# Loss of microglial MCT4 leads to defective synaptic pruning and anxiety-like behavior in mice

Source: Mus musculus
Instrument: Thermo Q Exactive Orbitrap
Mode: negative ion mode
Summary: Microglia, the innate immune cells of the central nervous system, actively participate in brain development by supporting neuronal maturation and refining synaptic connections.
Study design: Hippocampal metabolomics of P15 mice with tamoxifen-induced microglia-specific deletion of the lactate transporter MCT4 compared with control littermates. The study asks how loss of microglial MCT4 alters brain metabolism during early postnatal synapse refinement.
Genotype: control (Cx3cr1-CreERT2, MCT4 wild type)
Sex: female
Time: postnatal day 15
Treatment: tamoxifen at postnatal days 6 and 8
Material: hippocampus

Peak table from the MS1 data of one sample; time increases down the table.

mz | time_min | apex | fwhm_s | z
152.043 | 0.86 | 7.6e3 | 5 | -
202.912 | 0.86 | 7.6e3 | 6 | -
90.934 | 0.86 | 7.5e3 | 6 | -
119.975 | 0.86 | 7.1e3 | 12 | -
147.029 | 0.86 | 6.9e3 | 10 | -
222.134 | 0.87 | 6.5e4 | 4 | -
172.916 | 0.87 | 3.8e4 | 9 | -
254.863 | 0.87 | 2.7e4 | 5 | -
168.027 | 0.87 | 2.6e4 | 13 | -
142.997 | 0.87 | 1.8e4 | 6 | -
187.097 | 0.87 | 1.5e4 | 3 | -
216.928 | 0.87 | 1.5e4 | 7 | -
306.076 | 0.87 | 1.4e4 | 11 | -
384.995 | 0.87 | 1.4e4 | 6 | -
194.876 | 0.87 | 1.2e4 | 5 | -
296.873 | 0.87 | 1.2e4 | 5 | -
169.985 | 0.87 | 1.1e4 | 3 | -
182.988 | 0.87 | 1.1e4 | 5 | -
256.995 | 0.87 | 1.0e4 | 13 | -
200.903 | 0.87 | 1.0e4 | 3 | -
256.938 | 0.87 | 1.0e4 | 8 | -
271.998 | 0.87 | 9.7e3 | 6 | -
282.915 | 0.87 | 9.4e3 | 5 | -
282.857 | 0.87 | 9.0e3 | 4 | -
167.042 | 0.87 | 9.0e3 | 6 | -
278.881 | 0.87 | 8.9e3 | 4 | -
266.883 | 0.87 | 8.2e3 | 4 | -
214.984 | 0.87 | 7.8e3 | 15 | -
207.998 | 0.87 | 7.8e3 | 17 | -
336.866 | 0.87 | 7.2e3 | 5 | -
223.993 | 0.87 | 6.6e3 | 7 | -
228.906 | 0.87 | 6.4e3 | 11 | -
200.954 | 0.87 | 6.3e3 | 6 | -
175.043 | 0.87 | 6.1e3 | 17 | -
208.118 | 0.87 | 2.8e4 | 5 | -
280.899 | 0.87 | 1.1e4 | 6 | -
184.946 | 0.87 | 9.4e3 | 7 | -
258.953 | 0.87 | 8.1e3 | 12 | -
200.941 | 0.87 | 7.9e3 | 4 | -
104.985 | 0.87 | 6.9e3 | 5 | -
177.039 | 0.87 | 6.8e3 | 24 | -
189.007 | 0.87 | 6.8e3 | 4 | -
158.943 | 0.87 | 6.7e3 | 6 | -
216.868 | 0.87 | 5.0e3 | 4 | -
133.013 | 0.88 | 3.8e4 | 16 | -
238.888 | 0.88 | 3.0e4 | 7 | -
214.927 | 0.88 | 1.9e4 | 7 | -
242.979 | 0.88 | 1.4e4 | 51 | -
244.065 | 0.88 | 1.3e4 | 4 | -
303.083 | 0.88 | 1.2e4 | 5 | -
198.953 | 0.88 | 9.7e3 | 19 | -
222.914 | 0.88 | 8.0e3 | 14 | -
152.935 | 0.88 | 6.8e3 | 6 | -
161.993 | 0.88 | 6.0e3 | 9 | -
105.018 | 0.88 | 5.9e3 | 48 | -
118.941 | 0.88 | 5.8e3 | 19 | -
96.965 | 0.88 | 5.0e3 | 21 | -
194.936 | 0.89 | 2.6e4 | 15 | -
200.911 | 0.89 | 1.4e4 | 10 | -
136.961 | 0.89 | 1.3e4 | 16 | -
117.018 | 0.89 | 1.1e4 | 18 | -
255.987 | 0.89 | 8.0e3 | 11 | -
270.935 | 0.89 | 5.0e3 | 3 | -
161.893 | 0.90 | 1.6e4 | 41 | -
242.922 | 0.90 | 1.0e4 | 9 | -
210.913 | 0.90 | 7.9e3 | 14 | -
134.972 | 0.91 | 4.6e4 | 25 | -
156.942 | 0.91 | 2.6e4 | 17 | -
118.950 | 0.91 | 1.5e4 | 11 | -
229.011 | 0.91 | 1.3e4 | 12 | -
147.048 | 0.91 | 1.1e4 | 17 | -
103.002 | 0.91 | 9.7e3 | 38 | -
369.021 | 0.91 | 7.9e3 | 19 | -
99.990 | 0.92 | 5.2e3 | 6 | -
212.910 | 0.93 | 1.1e4 | 26 | -
196.022 | 0.93 | 5.1e3 | 5 | -
134.924 | 0.94 | 1.0e4 | 5 | -
138.979 | 0.95 | 7.4e3 | 24 | -
134.046 | 0.96 | 4.7e4 | 14 | -
162.967 | 0.96 | 4.5e4 | 54 | -
159.893 | 0.96 | 2.6e4 | 41 | -
346.055 | 0.96 | 2.6e4 | 18 | -
96.976 | 0.96 | 2.3e4 | 49 | -
259.022 | 0.96 | 1.9e4 | 18 | -
323.029 | 0.96 | 1.5e4 | 5 | -
139.050 | 0.96 | 1.5e4 | 55 | -
290.944 | 0.96 | 1.1e4 | 10 | -
168.042 | 0.96 | 1.1e4 | 21 | -
115.013 | 0.96 | 8.7e3 | 51 | -
164.045 | 0.96 | 8.7e3 | 36 | -
345.023 | 0.96 | 8.5e3 | 7 | -
202.003 | 0.96 | 8.5e3 | 21 | -
187.108 | 0.96 | 7.2e3 | 4 | -
241.059 | 0.96 | 6.6e3 | 27 | -
141.066 | 0.96 | 6.0e3 | 36 | -
171.897 | 0.96 | 5.7e3 | 14 | -
128.052 | 0.96 | 5.6e3 | 14 | -
136.990 | 0.96 | 5.2e3 | 26 | -
356.103 | 0.96 | 5.1e3 | 5 | -
96.971 | 0.96 | 5.0e3 | 11 | -
227.201 | 0.96 | 4.7e3 | 6 | -
95.979 | 0.97 | 4.2e4 | 50 | -
289.055 | 0.97 | 3.0e4 | 3 | -
305.029 | 0.97 | 2.9e4 | 3 | -
226.996 | 0.97 | 1.7e4 | 14 | -
365.050 | 0.97 | 1.7e4 | 3 | -
164.894 | 0.97 | 1.5e4 | 42 | -
158.892 | 0.97 | 1.4e4 | 42 | -
335.061 | 0.97 | 1.3e4 | 3 | -
351.034 | 0.97 | 1.3e4 | 3 | -
254.959 | 0.97 | 1.1e4 | 35 | -
362.050 | 0.97 | 1.1e4 | 17 | -
349.076 | 0.97 | 8.5e3 | 2 | -
164.968 | 0.97 | 8.3e3 | 49 | -
354.061 | 0.97 | 8.1e3 | 29 | -
342.087 | 0.97 | 7.9e3 | 7 | -
154.011 | 0.97 | 7.8e3 | 14 | -
192.910 | 0.97 | 6.9e3 | 20 | -
131.035 | 0.97 | 5.4e3 | 23 | -
338.066 | 0.97 | 4.3e3 | 7 | -
175.061 | 0.97 | 4.0e3 | 3 | -
282.084 | 0.98 | 3.8e4 | 3 | -
227.067 | 0.98 | 1.9e4 | 4 | -
215.009 | 0.98 | 6.1e3 | 9 | -
244.014 | 0.99 | 5.4e3 | 5 | -
217.988 | 0.99 | 4.4e3 | 9 | -
156.004 | 0.99 | 4.8e3 | 6 | -
195.905 | 1.00 | 2.0e4 | 28 | -
348.043 | 1.00 | 8.0e3 | 24 | -
69.016 | 1.00 | 7.8e3 | 50 | -
163.061 | 1.00 | 6.7e3 | 31 | -
178.061 | 1.00 | 6.0e3 | 22 | -
162.892 | 1.01 | 3.6e4 | 42 | -
152.926 | 1.01 | 2.1e4 | 23 | -
200.968 | 1.01 | 8.5e3 | 48 | -
190.930 | 1.01 | 5.3e3 | 16 | -
108.055 | 1.01 | 5.3e3 | 7 | -
121.050 | 1.01 | 5.1e3 | 21 | -
94.976 | 1.02 | 5.4e3 | 22 | -
156.954 | 1.02 | 4.8e3 | 7 | -
169.086 | 1.02 | 4.5e3 | 4 | -
241.082 | 1.02 | 4.1e3 | 6 | -
187.987 | 1.03 | 3.8e3 | 6 | -
118.925 | 1.04 | 3.7e4 | 39 | -
126.029 | 1.04 | 9.0e3 | 52 | -
192.919 | 1.04 | 7.8e3 | 14 | -
133.039 | 1.04 | 5.6e3 | 37 | -
84.008 | 1.05 | 3.6e4 | 54 | -
108.019 | 1.05 | 3.0e4 | 53 | -
156.920 | 1.05 | 1.1e4 | 31 | -
98.970 | 1.05 | 9.9e3 | 14 | -
84.019 | 1.05 | 9.2e3 | 50 | -
151.050 | 1.05 | 6.9e3 | 15 | -
116.924 | 1.05 | 6.8e3 | 9 | -
133.051 | 1.05 | 5.7e3 | 28 | -
126.018 | 1.05 | 4.5e3 | 23 | -
99.055 | 1.05 | 4.2e3 | 6 | -
138.018 | 1.05 | 3.4e3 | 5 | -
99.924 | 1.05 | 1.1e4 | 40 | -
196.901 | 1.05 | 8.4e3 | 20 | -
166.061 | 1.05 | 7.0e3 | 38 | -
230.904 | 1.05 | 6.6e3 | 32 | -
171.005 | 1.05 | 6.5e3 | 17 | -
162.066 | 1.05 | 5.0e3 | 17 | -
93.000 | 1.05 | 4.4e3 | 13 | -
137.046 | 1.05 | 4.2e3 | 3 | -
114.933 | 1.06 | 4.6e4 | 46 | -
174.946 | 1.06 | 2.6e4 | 37 | -
154.946 | 1.06 | 2.0e4 | 48 | -
96.008 | 1.06 | 1.9e4 | 53 | -
140.045 | 1.06 | 1.5e4 | 52 | -
93.008 | 1.06 | 1.3e4 | 35 | -
118.040 | 1.06 | 9.8e3 | 48 | -
138.030 | 1.06 | 9.0e3 | 36 | -
157.061 | 1.06 | 8.3e3 | 54 | -
141.029 | 1.06 | 7.2e3 | 51 | -
132.899 | 1.06 | 6.3e3 | 14 | -
144.974 | 1.06 | 4.7e3 | 8 | -
116.024 | 1.06 | 4.6e3 | 7 | -
164.057 | 1.06 | 4.5e3 | 4 | -
223.118 | 1.06 | 3.9e3 | 9 | -
120.922 | 1.06 | 3.5e3 | 8 | -
113.034 | 1.07 | 5.7e4 | 55 | -
107.024 | 1.07 | 4.4e4 | 54 | -
168.948 | 1.07 | 4.4e4 | 43 | -
122.035 | 1.07 | 4.3e4 | 53 | -
100.002 | 1.07 | 1.6e4 | 59 | -
172.885 | 1.07 | 1.6e4 | 41 | -
132.922 | 1.07 | 1.4e4 | 41 | -
169.061 | 1.07 | 1.4e4 | 56 | -
107.043 | 1.07 | 1.1e4 | 19 | -
88.002 | 1.07 | 1.1e4 | 50 | -
107.035 | 1.07 | 1.0e4 | 25 | -
110.023 | 1.07 | 9.7e3 | 53 | -
111.055 | 1.07 | 8.8e3 | 38 | -
196.894 | 1.07 | 7.3e3 | 25 | -
145.051 | 1.07 | 6.0e3 | 28 | -
175.963 | 1.07 | 4.0e3 | 7 | -
145.086 | 1.07 | 4.0e3 | 6 | -
153.029 | 1.07 | 3.9e3 | 8 | -
